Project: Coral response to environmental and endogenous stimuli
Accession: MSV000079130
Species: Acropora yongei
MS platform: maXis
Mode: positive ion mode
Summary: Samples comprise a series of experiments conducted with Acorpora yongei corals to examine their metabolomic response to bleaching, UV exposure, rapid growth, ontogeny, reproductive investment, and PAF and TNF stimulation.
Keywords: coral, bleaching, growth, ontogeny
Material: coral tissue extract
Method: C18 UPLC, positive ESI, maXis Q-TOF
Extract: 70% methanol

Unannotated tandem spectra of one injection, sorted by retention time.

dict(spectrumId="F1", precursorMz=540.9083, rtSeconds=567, productMz=[134.0167,135.0016,158.9641,164.0749,193.0823,200.9546,202.9563,203.1009,210.8888,239.1186,270.8672,335.1429,336.9196,362.8243,462.3582,488.3643,493.2363,497.1335,538.3011,538.5828,538.6243,539.2924], y=[0.10,0.12,0.30,0.13,0.09,1.00,0.15,0.11,0.09,0.09,0.06,0.09,0.04,0.12,0.07,0.08,0.08,0.05,0.11,0.11,0.14,0.15])

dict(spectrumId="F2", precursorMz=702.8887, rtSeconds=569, productMz=[158.9605,184.0729,226.9519,227.0517,227.9611,294.9355,299.0873,306.2230,348.2623,362.3370,362.8293,362.9266,363.2919,378.9265,381.3508,386.1931,430.3424,430.9199,431.9209,440.1451,446.2327,452.8701,488.8850,498.8983,505.2081,511.3821,546.4882,598.8775], y=[0.27,0.10,1.00,0.11,0.16,0.24,0.07,0.08,0.08,0.15,0.09,0.19,0.09,0.08,0.11,0.08,0.08,0.11,0.07,0.09,0.12,0.10,0.13,0.12,0.08,0.12,0.09,0.08])

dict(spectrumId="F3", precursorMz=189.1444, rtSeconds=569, productMz=[91.0502,119.0622,134.0943,135.0983,140.9165,149.1195,156.0764,157.1598,159.0918,173.1138,174.1144,174.1257,174.1331,189.1431], y=[0.09,0.15,1.00,0.15,0.07,0.65,0.12,0.05,0.10,0.16,0.20,0.11,0.11,0.09])

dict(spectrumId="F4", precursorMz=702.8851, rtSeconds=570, productMz=[90.9763,158.9664,175.9537,184.0057,200.9548,215.1363,226.2491,226.9507,227.9556,249.1665,294.9383,312.8904,318.9142,319.1524,343.1379,352.9208,362.3505,362.9250,363.3531,364.8836,390.8658,393.2814,423.2303,430.9188,431.9282,447.8955,511.3064,585.4684], y=[0.10,0.27,0.12,0.14,0.12,0.12,0.15,1.00,0.10,0.13,0.14,0.10,0.10,0.10,0.11,0.12,0.12,0.30,0.10,0.09,0.11,0.09,0.11,0.34,0.10,0.11,0.12,0.10])

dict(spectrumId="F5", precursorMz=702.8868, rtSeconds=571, productMz=[90.9763,111.0036,123.0475,135.0076,137.0572,140.9592,158.9635,184.0759,200.9479,221.0763,226.9518,227.9545,239.8219,268.9558,294.9374,299.0018,302.9204,330.9062,362.9259,426.8286,430.9074,433.1674,562.8229,643.5033,661.1204,662.4976,693.8563,700.5248], y=[0.07,0.08,0.08,0.10,0.08,0.09,0.19,0.08,0.10,0.09,1.00,0.17,0.08,0.08,0.28,0.08,0.06,0.09,0.32,0.10,0.16,0.08,0.07,0.06,0.07,0.08,0.10,0.09])

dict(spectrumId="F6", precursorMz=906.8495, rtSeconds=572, productMz=[158.9590,226.9520,256.9481,294.9428,298.8745,336.9249,344.1266,362.9263,363.9300,404.9064,423.2221,430.9154,431.9009,433.8553,452.8793,488.8858,498.9090,506.9594,540.5362,566.8967,567.9147,634.8923,667.8358,680.8332,758.0695,846.5675,855.7646,906.8589], y=[0.15,0.34,0.15,0.13,0.17,0.19,0.16,0.56,0.15,0.18,0.18,1.00,0.13,0.14,0.14,0.21,0.31,0.14,0.19,0.35,0.16,0.22,0.14,0.15,0.21,0.16,0.14,0.17])

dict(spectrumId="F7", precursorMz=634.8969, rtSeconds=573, productMz=[138.9249,150.1347,158.9642,224.9574,226.9519,227.9553,228.9540,242.0426,294.8723,294.9343,302.9131,362.8559,362.9321,363.9409,389.3832,394.3235,401.9358,424.2088,429.2903,430.9249,438.2807,494.8747,557.4667,577.4534,602.3747,632.4136,632.4886,634.9034], y=[0.12,0.13,0.28,0.08,1.00,0.12,0.10,0.10,0.18,0.16,0.10,0.12,0.11,0.09,0.10,0.09,0.11,0.11,0.12,0.08,0.12,0.11,0.11,0.10,0.10,0.12,0.08,0.12])

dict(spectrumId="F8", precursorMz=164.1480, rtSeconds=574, productMz=[91.0561,93.0647,105.0570,105.0713,107.0738,117.0706,118.0654,120.0790,121.0858,130.0657,133.0903,134.0964,135.1034,135.8806,136.1069,136.1540,137.0756,144.0762,145.0884,146.0994,147.0970,148.1116,149.1200,150.1249,151.1874,164.1464], y=[0.09,0.15,0.08,0.06,0.14,0.05,0.06,0.18,0.09,0.08,0.05,0.76,1.00,0.04,0.25,0.02,0.07,0.04,0.08,0.07,0.05,0.17,0.38,0.08,0.05,0.13])

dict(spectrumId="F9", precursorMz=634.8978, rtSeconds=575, productMz=[158.9646,183.1482,224.9667,226.8782,226.9522,227.9533,228.9634,240.9176,249.1602,277.1806,280.9007,294.8591,294.9368,295.1531,298.9089,306.1608,361.2356,362.8499,362.9200,379.1665,381.2815,402.9465,432.8444,437.1779,445.2963,462.8612,465.3350,558.8216], y=[0.27,0.08,0.06,0.06,1.00,0.07,0.06,0.06,0.05,0.07,0.09,0.08,0.06,0.05,0.07,0.05,0.08,0.09,0.06,0.05,0.06,0.05,0.06,0.07,0.06,0.07,0.07,0.07])

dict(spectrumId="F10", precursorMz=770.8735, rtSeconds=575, productMz=[106.9516,158.9702,196.1010,200.9510,226.9528,270.9767,284.9109,294.9492,333.1582,362.9298,363.9348,369.8988,393.3051,413.2725,417.3307,427.8695,430.9138,434.9006,436.8784,441.2947,454.8806,490.8327,498.9013,545.0709,570.8447,684.7283,692.8135,710.9030], y=[0.18,0.20,0.17,0.26,1.00,0.14,0.17,0.14,0.19,0.64,0.20,0.17,0.16,0.14,0.14,0.14,0.58,0.15,0.14,0.14,0.14,0.14,0.32,0.14,0.15,0.17,0.17,0.15])

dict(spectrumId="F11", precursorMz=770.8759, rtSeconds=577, productMz=[106.9505,135.0004,158.9629,214.9609,216.9215,226.9511,227.9432,236.9699,294.9392,295.9428,348.8827,355.1483,355.2570,362.9274,363.9408,381.0438,399.2191,413.2678,417.1958,430.9145,451.8880,456.8472,489.4263,498.8982,601.3980,651.8541,738.8542,744.7897], y=[0.09,0.12,0.32,0.10,0.12,1.00,0.10,0.12,0.17,0.15,0.10,0.10,0.11,0.28,0.11,0.14,0.09,0.12,0.09,0.43,0.11,0.10,0.10,0.11,0.12,0.11,0.11,0.10])

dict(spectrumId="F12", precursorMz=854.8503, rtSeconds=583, productMz=[158.9664,174.9306,200.9533,226.9510,227.9591,270.9660,336.9208,362.9248,366.8969,371.1597,379.9161,394.8888,403.0578,447.9109,448.8684,513.9326,514.8760,515.8888,516.8875,534.8511,566.8853,582.8862,602.8633,670.8160,672.0692,678.8190,748.5695,798.2929], y=[0.31,0.22,0.44,1.00,0.23,0.14,0.31,0.40,0.16,0.24,0.22,0.14,0.14,0.56,0.15,0.15,0.16,0.15,0.21,0.19,0.15,0.20,0.15,0.15,0.16,0.14,0.19,0.26])

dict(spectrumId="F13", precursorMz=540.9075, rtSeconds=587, productMz=[114.0688,129.9814,135.0004,158.9702,171.9738,194.0962,200.9524,201.0135,226.9555,233.0796,236.1279,261.1435,272.3175,294.8719,305.0919,319.0520,331.1406,335.2201,336.9276,339.0864,339.1633,344.8127,399.2784,431.3002,493.9536,508.8015,538.5793,539.2723], y=[0.15,0.19,0.15,0.16,0.14,0.16,1.00,0.18,0.12,0.13,0.16,0.16,0.14,0.12,0.16,0.16,0.18,0.14,0.16,0.15,0.16,0.13,0.14,0.14,0.13,0.19,0.15,0.13])

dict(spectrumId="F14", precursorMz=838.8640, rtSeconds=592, productMz=[158.9636,226.9507,228.1842,242.9171,271.1210,294.9387,306.9032,353.2651,362.9282,363.9296,380.9165,407.2327,412.8505,430.9159,431.9206,432.9317,434.8884,435.1749,447.8874,479.1137,496.9987,498.9049,499.8912,500.8745,503.0063,615.6019,682.7721,812.2155], y=[0.37,0.89,0.13,0.14,0.12,0.38,0.15,0.12,0.44,0.14,0.13,0.12,0.12,1.00,0.21,0.12,0.15,0.13,0.13,0.12,0.14,0.39,0.16,0.12,0.12,0.12,0.13,0.17])

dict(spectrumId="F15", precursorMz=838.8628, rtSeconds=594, productMz=[158.9649,159.9722,226.9540,226.9866,242.9237,250.9326,294.9398,294.9725,295.9372,362.8041,362.9309,364.9310,381.2940,399.1372,404.9554,408.8293,409.3204,430.9159,431.9169,432.9236,457.3128,498.9078,499.9053,515.8900,565.8358,584.9209,608.9301,650.8764], y=[0.39,0.15,0.77,0.13,0.14,0.15,0.39,0.13,0.14,0.14,1.00,0.16,0.16,0.14,0.19,0.18,0.17,0.91,0.14,0.14,0.20,0.36,0.16,0.16,0.19,0.16,0.14,0.16])

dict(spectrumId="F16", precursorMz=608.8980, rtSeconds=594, productMz=[135.0001,158.9657,174.9523,191.1857,197.9899,200.9527,201.9484,224.8837,226.9542,237.1578,247.1293,252.8688,265.9667,269.8645,269.9463,272.1284,279.1995,284.9855,305.2359,326.9114,331.1894,362.9520,387.2356,479.3018,540.3292,545.3788,606.9673,607.3634], y=[0.17,0.08,0.11,0.08,0.12,1.00,0.10,0.09,0.19,0.09,0.07,0.09,0.08,0.09,0.09,0.10,0.12,0.10,0.09,0.09,0.07,0.08,0.09,0.11,0.10,0.08,0.11,0.08])

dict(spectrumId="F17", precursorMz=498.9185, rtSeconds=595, productMz=[132.9824,140.1451,158.9639,159.9792,179.0530,195.1042,199.0941,223.1284,226.9494,227.9553,228.9540,230.9307,233.2289,252.8869,254.9609,255.1262,281.1339,294.9441,298.8878,298.9138,329.2497,355.2646,441.3066,456.3455,496.3368,496.8645,497.2861,497.3837], y=[0.06,0.08,0.96,0.03,0.07,0.08,0.06,0.07,1.00,0.07,0.04,0.05,0.03,0.07,0.04,0.06,0.06,0.14,0.06,0.05,0.08,0.05,0.08,0.06,0.06,0.08,0.06,0.04])

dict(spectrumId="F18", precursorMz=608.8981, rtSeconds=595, productMz=[90.9762,129.9861,135.0018,158.9623,174.9280,200.9512,201.9629,226.9521,230.9277,242.9383,263.1223,266.9942,268.9432,291.1455,306.8886,336.9260,337.8456,337.9208,351.0944,372.1496,378.9180,405.8515,413.2501,479.3480,489.2680,521.2994,522.3087,606.3769], y=[0.08,0.07,0.12,0.08,0.08,1.00,0.08,0.07,0.07,0.07,0.07,0.07,0.07,0.08,0.07,0.09,0.08,0.09,0.07,0.08,0.08,0.08,0.08,0.07,0.07,0.08,0.09,0.08])

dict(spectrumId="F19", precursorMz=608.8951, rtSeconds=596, productMz=[135.0028,140.9611,158.9605,193.0826,197.9832,200.9503,201.9541,202.9622,215.9449,221.9641,226.9516,235.1257,249.1688,252.8642,265.9619,266.9904,270.9757,294.9538,310.9351,314.0485,336.9319,337.9248,378.9225,381.1441,461.3537,471.3468,533.4828,534.8351], y=[0.12,0.14,0.22,0.13,0.28,1.00,0.17,0.11,0.11,0.13,0.85,0.10,0.10,0.09,0.09,0.13,0.12,0.14,0.12,0.10,0.51,0.13,0.15,0.11,0.10,0.11,0.11,0.10])

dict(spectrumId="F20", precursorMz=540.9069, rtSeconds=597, productMz=[129.9897,132.9856,135.0025,158.9641,184.8862,200.9520,226.9524,235.0983,242.9285,247.1654,265.9670,268.8472,276.8981,281.2901,313.2661,322.1519,336.9293,340.9026,350.9632,358.1054,380.9382,402.1585,407.3395,485.7911,497.3427,499.2841,507.2983,516.8457], y=[0.12,0.07,0.13,0.25,0.11,1.00,0.14,0.14,0.10,0.09,0.10,0.07,0.10,0.10,0.09,0.07,0.07,0.08,0.11,0.12,0.09,0.08,0.11,0.09,0.12,0.07,0.12,0.13])

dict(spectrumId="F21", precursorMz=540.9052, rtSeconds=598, productMz=[129.9863,132.9597,135.0016,158.9582,174.9572,197.9811,200.7969,200.9521,201.9577,226.9518,234.9069,249.1665,251.1118,263.8980,265.9647,269.1484,269.8672,270.9832,294.9514,326.1591,329.2394,335.1409,337.1697,379.2053,380.8580,405.1668,455.2203,505.3074], y=[0.09,0.09,0.22,0.12,0.12,0.08,0.09,1.00,0.11,0.12,0.12,0.12,0.13,0.10,0.09,0.09,0.15,0.08,0.13,0.09,0.09,0.10,0.10,0.10,0.09,0.10,0.09,0.11])

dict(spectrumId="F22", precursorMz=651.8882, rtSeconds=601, productMz=[107.9633,158.9630,174.9281,175.1519,179.1117,182.8923,216.9380,217.0788,221.1175,226.9520,227.9534,228.9330,242.9335,243.9404,244.9744,251.8689,294.9340,311.9254,378.8561,379.0498,379.1157,394.9048,418.9458,447.9077,463.2633,515.2059,649.4738,649.6867], y=[0.17,0.16,0.18,0.17,0.15,0.17,0.15,0.17,0.21,1.00,0.27,0.16,0.24,0.33,0.28,0.22,0.20,0.20,0.18,0.23,0.17,0.16,0.17,0.16,0.15,0.18,0.17,0.15])

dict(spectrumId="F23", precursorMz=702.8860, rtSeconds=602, productMz=[135.0030,158.9658,200.9453,217.1160,226.9500,227.9589,243.9403,259.9157,266.9249,276.0869,294.9383,296.9356,307.2153,352.8965,362.9232,365.9812,417.3854,430.9144,434.8319,434.8983,474.8860,490.1073,532.8753,613.7923,625.8321,657.5143,700.4563,700.4771], y=[0.08,0.06,0.05,0.06,1.00,0.05,0.08,0.07,0.06,0.06,0.11,0.06,0.05,0.06,0.29,0.06,0.06,0.14,0.06,0.06,0.06,0.07,0.06,0.05,0.05,0.06,0.08,0.08])

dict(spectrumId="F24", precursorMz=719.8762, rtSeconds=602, productMz=[158.9630,174.9379,197.9716,200.9538,226.9508,227.8884,227.9494,265.9545,295.1173,298.9899,310.9311,336.9268,336.9597,353.2742,362.9189,376.9047,376.9413,378.9172,379.9235,394.8794,447.9086,467.8561,472.9061,479.3462,532.8702,552.7850,599.5184,685.8448], y=[0.36,0.13,0.15,0.20,1.00,0.11,0.13,0.12,0.11,0.11,0.23,0.12,0.12,0.12,0.17,0.13,0.15,0.23,0.11,0.13,0.18,0.12,0.17,0.12,0.12,0.12,0.13,0.15])

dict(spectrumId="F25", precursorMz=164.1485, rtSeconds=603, productMz=[91.0513,94.0720,106.0691,107.0705,108.0604,119.8518,120.0808,121.0881,132.0793,133.0950,133.9135,134.0959,135.1036,135.1415,135.9177,136.1060,136.8357,137.1152,146.0972,146.8557,147.0849,147.1018,148.1127,148.8691,149.1203,150.1272,162.0930,164.1451], y=[0.09,0.09,0.06,0.16,0.07,0.06,0.21,0.05,0.07,0.06,0.05,0.71,1.00,0.11,0.04,0.11,0.03,0.06,0.09,0.04,0.09,0.13,0.21,0.05,0.29,0.09,0.04,0.19])

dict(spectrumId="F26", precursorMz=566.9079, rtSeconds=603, productMz=[140.9566,158.9630,168.0273,216.9232,223.0570,226.9502,227.2197,227.9500,235.0895,289.9038,294.9340,333.2049,339.2113,345.9152,366.8968,377.1534,386.8582,393.1742,428.8862,434.8874,480.8304,501.1946,518.9209,542.3506,563.3746,564.3008,565.3224,565.4076], y=[0.04,0.45,0.04,0.05,0.05,1.00,0.04,0.10,0.06,0.05,0.10,0.05,0.05,0.05,0.05,0.04,0.04,0.04,0.04,0.04,0.05,0.04,0.04,0.05,0.04,0.04,0.04,0.05])

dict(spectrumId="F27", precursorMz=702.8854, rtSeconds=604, productMz=[148.9809,158.9644,159.9666,180.9487,200.9529,226.9512,227.9518,265.9545,281.2005,291.1284,294.9393,295.1115,296.9641,338.2041,343.2258,352.8978,362.9295,391.9045,421.9163,430.9122,431.3957,431.9167,498.8886,524.3436,554.8570,567.8758,589.5194,599.4669], y=[0.08,0.12,0.06,0.07,0.07,1.00,0.06,0.06,0.07,0.07,0.33,0.06,0.07,0.06,0.06,0.06,0.14,0.06,0.06,0.10,0.06,0.06,0.07,0.07,0.06,0.06,0.06,0.07])

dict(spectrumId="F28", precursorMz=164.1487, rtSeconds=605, productMz=[92.9653,93.0536,94.0667,101.1233,104.0490,105.0656,106.0667,107.0743,118.0464,118.0616,119.0692,120.0790,121.0858,122.0995,132.0803,133.0748,134.0966,135.1040,135.1566,136.1083,146.1003,147.0856,148.1127,149.1195,150.1234,151.1293,153.0782,162.1343], y=[0.04,0.08,0.05,0.04,0.06,0.05,0.13,0.07,0.03,0.06,0.06,0.28,0.10,0.05,0.05,0.03,0.73,1.00,0.04,0.17,0.07,0.07,0.25,0.31,0.05,0.03,0.06,0.07])

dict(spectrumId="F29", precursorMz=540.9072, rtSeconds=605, productMz=[122.0674,129.9876,141.9633,158.9634,197.9732,200.9540,201.9526,226.9528,263.1363,270.9807,271.0036,277.1715,315.2614,336.9240,339.1762,366.9214,404.3111,417.9216,434.8852,434.9143,455.3787,469.3505,475.2846,505.2775,537.5667,538.4345,539.2708,539.3170], y=[0.07,0.11,0.09,0.13,0.08,1.00,0.10,0.06,0.07,0.06,0.12,0.08,0.09,0.09,0.08,0.07,0.08,0.11,0.06,0.05,0.06,0.07,0.10,0.10,0.05,0.12,0.06,0.09])

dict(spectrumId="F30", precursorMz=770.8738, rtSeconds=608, productMz=[158.9679,208.0321,226.7489,226.9504,227.9499,228.9662,257.1135,283.0557,294.9437,320.8749,326.2159,362.9243,366.9081,413.2620,421.8958,430.8584,430.9136,435.1820,439.1517,441.3231,448.9314,481.1359,482.2060,488.8848,601.8372,616.8550,703.7984,706.4619], y=[0.13,0.08,0.08,1.00,0.11,0.09,0.09,0.11,0.20,0.10,0.12,0.50,0.08,0.10,0.10,0.12,0.28,0.09,0.10,0.13,0.08,0.12,0.10,0.09,0.10,0.13,0.07,0.09])

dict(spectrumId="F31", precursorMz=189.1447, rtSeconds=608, productMz=[71.0635,133.0765,134.0966,134.1462,135.0994,147.1042,148.1116,149.1196,150.1223,159.0943,160.1099,173.0850,173.1164,174.1168], y=[0.11,0.10,1.00,0.05,0.17,0.15,0.24,0.63,0.13,0.10,0.13,0.10,0.15,0.20])

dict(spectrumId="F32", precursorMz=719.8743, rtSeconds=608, productMz=[158.9643,161.0760,200.9536,226.9504,242.9278,243.9408,265.9544,267.1111,273.1525,281.9352,294.9440,310.9272,311.9241,338.2150,362.9195,378.8865,378.9179,379.9218,381.9066,383.1600,430.9171,446.9125,466.8508,475.2737,545.1117,569.3658,620.4240,637.4883], y=[0.31,0.13,0.20,1.00,0.21,0.29,0.19,0.12,0.16,0.15,0.25,0.20,0.13,0.14,0.41,0.14,0.20,0.13,0.16,0.13,0.13,0.29,0.16,0.13,0.13,0.13,0.19,0.16])

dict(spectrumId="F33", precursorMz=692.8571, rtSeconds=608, productMz=[158.9622,172.9855,197.9695,200.9484,210.1127,216.9227,218.9162,226.7938,226.9496,242.9223,276.9449,284.9809,300.9107,301.1248,311.3008,311.9294,336.9260,352.8154,352.9019,353.9178,445.9130,489.3162,507.1467,574.5204,661.7999,662.8397,689.5133,690.8021], y=[0.23,0.17,0.15,0.15,0.15,0.33,0.17,0.13,1.00,0.14,0.16,0.17,0.16,0.17,0.13,0.14,0.25,0.18,0.27,0.21,0.14,0.13,0.14,0.15,0.15,0.14,0.15,0.18])

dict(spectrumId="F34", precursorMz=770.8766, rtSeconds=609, productMz=[158.9620,174.9537,184.0696,200.9566,226.9495,227.9616,242.9280,294.9396,295.9556,336.9341,354.1052,362.9267,363.9236,393.2912,410.8327,413.1393,430.9170,431.1670,432.9209,489.8959,490.8699,493.3334,498.8210,498.9011,526.8329,600.8300,647.5604,655.8773], y=[0.17,0.07,0.06,0.07,1.00,0.13,0.06,0.43,0.06,0.06,0.06,0.61,0.07,0.07,0.06,0.06,0.28,0.08,0.07,0.08,0.07,0.06,0.06,0.10,0.06,0.07,0.07,0.07])

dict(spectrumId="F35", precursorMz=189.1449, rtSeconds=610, productMz=[103.0509,106.9005,116.0538,116.9474,118.0585,120.0824,121.0877,129.9698,132.0838,134.0941,135.0971,145.0903,148.1107,148.1556,149.1194,150.1194,156.0808,159.0904,172.1118,173.1069,174.1017,175.0906], y=[0.09,0.12,0.09,0.09,0.11,0.11,0.09,0.10,0.12,1.00,0.12,0.14,0.25,0.17,0.44,0.15,0.11,0.23,0.11,0.14,0.08,0.11])

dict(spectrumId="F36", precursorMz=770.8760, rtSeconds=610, productMz=[90.9741,158.9811,197.9748,216.9317,226.9514,230.9333,242.9626,252.8706,294.9397,294.9914,295.9493,336.9274,359.9420,362.9256,363.9250,364.9256,422.9014,430.8289,430.9118,431.9201,439.9021,497.3650,498.8974,504.8807,566.8807,634.8320,685.8096,701.5289], y=[0.10,0.11,0.09,0.08,1.00,0.08,0.08,0.08,0.44,0.10,0.09,0.08,0.08,0.61,0.10,0.11,0.09,0.09,0.34,0.08,0.09,0.08,0.15,0.08,0.15,0.11,0.09,0.08])

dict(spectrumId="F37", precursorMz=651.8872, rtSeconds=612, productMz=[158.9664,200.9461,226.9497,242.9273,265.9643,294.9433,296.9333,310.9202,311.9348,313.9364,320.8538,336.9281,338.9183,362.9210,378.3256,378.9098,431.0075,446.8086,446.8679,447.9032,449.8999,458.8788,488.8456,515.9116,540.8920,615.9118,648.4761,649.4482], y=[0.14,0.13,1.00,0.17,0.12,0.15,0.16,0.17,0.31,0.16,0.13,0.14,0.14,0.19,0.12,0.16,0.15,0.14,0.17,0.28,0.15,0.14,0.18,0.13,0.12,0.14,0.12,0.23])

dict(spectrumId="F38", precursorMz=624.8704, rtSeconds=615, productMz=[158.9644,200.9521,202.9548,216.9249,226.9490,227.9591,238.8987,277.1679,281.9329,285.0022,293.1773,294.9348,298.9129,308.9256,311.3002,335.1233,352.9065,362.9405,378.8921,399.2127,404.9216,423.1451,459.9124,476.8865,554.3997,573.7882,622.5747,623.3496], y=[0.38,0.48,0.18,0.47,1.00,0.22,0.17,0.17,0.15,0.15,0.15,0.15,0.19,0.19,0.18,0.15,0.15,0.16,0.16,0.17,0.16,0.16,0.17,0.21,0.17,0.17,0.19,0.17])

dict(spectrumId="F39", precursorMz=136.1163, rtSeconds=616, productMz=[65.0061,91.0529,92.0576,93.0686,94.0638,96.0781,105.0570,106.0653,107.0715,118.0655,119.0709,120.0801,121.0884,121.9524,122.0909,124.0750,132.0837,133.0880,134.0951,134.1417], y=[0.03,0.06,0.03,0.04,0.03,0.03,0.03,0.18,0.20,0.03,0.08,0.56,1.00,0.03,0.13,0.03,0.03,0.03,0.29,0.04])

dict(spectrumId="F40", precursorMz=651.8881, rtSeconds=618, productMz=[158.9664,193.0884,200.9551,201.1633,208.9258,226.9524,243.9427,244.9680,268.9357,295.9326,295.9600,309.9992,310.9299,311.9224,347.8537,353.2118,362.9232,378.9119,378.9449,381.1875,394.8807,404.9193,445.7870,525.3557,531.8760,533.4469,545.3348,649.4985], y=[0.42,0.16,0.22,0.19,0.25,1.00,0.34,0.16,0.17,0.17,0.22,0.17,0.20,0.19,0.16,0.18,0.16,0.19,0.16,0.16,0.22,0.21,0.20,0.21,0.22,0.17,0.18,0.19])

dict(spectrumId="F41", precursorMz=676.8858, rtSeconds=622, productMz=[123.0413,158.9636,179.0699,197.9734,200.9536,201.9584,226.9551,236.9988,268.9373,268.9592,294.9525,336.9341,337.9250,338.9494,338.9807,346.0060,368.8838,379.9240,402.7364,405.8577,411.8859,428.8680,448.9214,449.2841,503.4098,514.8878,673.6111,674.6108], y=[0.11,0.27,0.15,0.13,1.00,0.16,0.35,0.17,0.12,0.12,0.12,0.28,0.25,0.11,0.12,0.15,0.10,0.13,0.10,0.12,0.13,0.12,0.11,0.11,0.11,0.11,0.11,0.14])

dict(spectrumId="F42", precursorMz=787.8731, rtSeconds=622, productMz=[158.9608,184.8903,200.9525,201.9584,226.9541,242.9278,294.9367,297.9783,311.0075,311.9383,336.9207,336.9554,362.9176,375.1561,379.8077,379.9261,404.9801,430.9173,446.8974,447.9038,465.2253,515.9022,516.9853,566.8693,573.5129,585.4611,651.4362,738.5231], y=[0.33,0.19,0.18,0.18,1.00,0.38,0.41,0.19,0.18,0.18,0.28,0.21,0.17,0.23,0.16,0.18,0.17,0.31,0.17,0.41,0.19,0.28,0.16,0.18,0.17,0.16,0.16,0.19])

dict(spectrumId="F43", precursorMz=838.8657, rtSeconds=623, productMz=[158.9635,200.9622,214.1469,226.9540,239.9689,265.9605,294.9384,322.2416,336.9315,352.9089,362.9305,363.9393,364.9324,369.2336,379.9026,430.9208,431.9227,432.9228,488.8813,498.9075,559.2265,566.8945,566.9220,567.9150,568.8687,635.9384,702.8597,789.6202], y=[0.41,0.28,0.13,0.89,0.15,0.23,0.24,0.12,0.14,0.14,0.62,0.21,0.15,0.12,0.12,1.00,0.28,0.14,0.13,0.44,0.12,0.12,0.21,0.11,0.13,0.14,0.14,0.12])

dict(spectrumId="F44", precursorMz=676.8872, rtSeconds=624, productMz=[129.9922,133.9840,158.9630,200.9554,226.9535,270.9784,312.0734,336.9275,337.9522,342.8755,362.9733,393.2888,404.9176,435.1950,439.1439,456.8442,472.9104,474.9057,523.2377,533.4572,540.9029,541.8963,605.4816,632.2949,633.4965,634.3041,651.8661,674.4979], y=[0.16,0.15,0.15,0.17,0.27,0.45,0.17,1.00,0.19,0.23,0.17,0.19,0.61,0.14,0.16,0.22,0.52,0.16,0.16,0.18,0.15,0.18,0.17,0.19,0.16,0.17,0.16,0.17])

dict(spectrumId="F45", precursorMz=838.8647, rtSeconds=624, productMz=[123.9433,158.9703,166.0216,200.9466,226.9511,282.0597,294.9398,299.0744,341.1173,360.9826,362.9269,363.0691,421.8848,430.9160,431.9179,437.1826,472.9048,498.8999,500.9083,515.9029,547.8303,566.8919,568.8867,601.7902,655.8355,692.8510,702.4390,702.8399], y=[0.11,0.10,0.10,0.12,1.00,0.09,0.16,0.10,0.12,0.11,0.38,0.09,0.10,0.84,0.15,0.09,0.11,0.20,0.12,0.09,0.09,0.15,0.11,0.10,0.11,0.10,0.09,0.10])

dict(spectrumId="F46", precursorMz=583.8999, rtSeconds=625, productMz=[134.9985,151.0703,158.9631,171.8362,175.9512,199.1198,213.1068,226.9538,242.9230,243.1033,243.9352,244.9563,252.8654,289.1089,308.9673,312.8308,313.0385,366.2043,420.2472,423.0834,446.3179,452.8459,502.1767,511.3789,513.4242,548.8556,556.7869,574.4792], y=[0.15,0.14,0.25,0.16,0.15,0.17,0.21,1.00,0.27,0.11,0.29,0.12,0.12,0.13,0.19,0.12,0.22,0.13,0.13,0.16,0.12,0.14,0.11,0.13,0.21,0.14,0.10,0.11])

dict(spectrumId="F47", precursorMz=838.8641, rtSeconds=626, productMz=[158.9612,226.9501,227.0276,227.9492,265.9544,270.9859,294.9395,295.9462,297.0017,337.1763,353.0659,362.9241,366.1385,384.1735,430.9174,431.9124,432.9202,434.5345,439.8735,446.8843,496.9308,498.8979,515.8741,586.5223,634.8890,651.8997,702.4318,740.4507], y=[0.22,0.96,0.13,0.13,0.13,0.14,0.30,0.20,0.16,0.20,0.15,0.77,0.13,0.15,1.00,0.31,0.14,0.14,0.18,0.15,0.17,0.33,0.13,0.15,0.19,0.16,0.14,0.13])

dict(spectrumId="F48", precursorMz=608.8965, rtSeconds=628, productMz=[135.0021,137.0938,200.9513,201.0477,218.9152,221.9765,226.9526,230.9247,243.9444,248.1337,262.1451,263.1223,265.9680,269.0534,270.9736,295.1185,301.1458,310.9322,315.9213,320.8573,336.2417,336.9290,366.9122,404.0654,427.1900,437.2939,493.3353,607.3703], y=[0.28,0.13,1.00,0.11,0.15,0.11,0.31,0.10,0.12,0.10,0.12,0.15,0.11,0.11,0.10,0.12,0.11,0.14,0.13,0.13,0.12,0.35,0.13,0.12,0.09,0.11,0.12,0.15])

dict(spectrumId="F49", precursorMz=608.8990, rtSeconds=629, productMz=[107.9673,129.9876,134.9981,158.9623,200.9521,202.9590,226.9535,246.8718,265.9642,268.9452,283.2634,285.1153,291.1555,293.1284,310.9811,336.9238,362.9269,393.1465,394.2956,430.8997,466.8723,539.8182,556.8323,565.3791,580.7768,605.2450,606.9011,608.8932], y=[0.12,0.10,0.09,0.27,1.00,0.08,0.22,0.09,0.12,0.16,0.08,0.08,0.08,0.08,0.08,0.32,0.10,0.09,0.09,0.11,0.13,0.08,0.09,0.08,0.08,0.11,0.09,0.09])

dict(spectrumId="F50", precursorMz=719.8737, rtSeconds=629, productMz=[106.9564,135.0002,158.9633,201.9629,216.9290,226.9508,227.9432,242.9211,243.9444,244.9778,310.9199,311.9269,336.9305,347.2675,362.2380,378.9119,379.9094,420.8949,422.8815,446.9115,447.8062,455.2321,461.3629,466.8594,469.2922,480.1280,598.8140,646.8182], y=[0.21,0.15,0.38,0.15,0.15,1.00,0.14,0.17,0.17,0.17,0.34,0.41,0.23,0.17,0.15,0.26,0.32,0.17,0.15,0.23,0.19,0.16,0.19,0.19,0.19,0.18,0.15,0.15])

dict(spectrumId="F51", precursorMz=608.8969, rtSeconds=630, productMz=[135.0040,158.9649,193.2069,200.9509,200.9842,201.9544,203.1039,208.8880,226.9534,249.0995,268.9334,270.9745,271.1427,271.9888,301.2036,309.1652,336.7884,336.9219,337.6728,369.2135,377.2800,381.3071,393.3193,404.9138,485.3654,543.4112,576.8542,606.4095], y=[0.16,0.15,0.11,1.00,0.17,0.14,0.15,0.12,0.44,0.11,0.27,0.21,0.13,0.19,0.11,0.10,0.13,0.30,0.17,0.14,0.13,0.11,0.11,0.19,0.15,0.13,0.11,0.12])
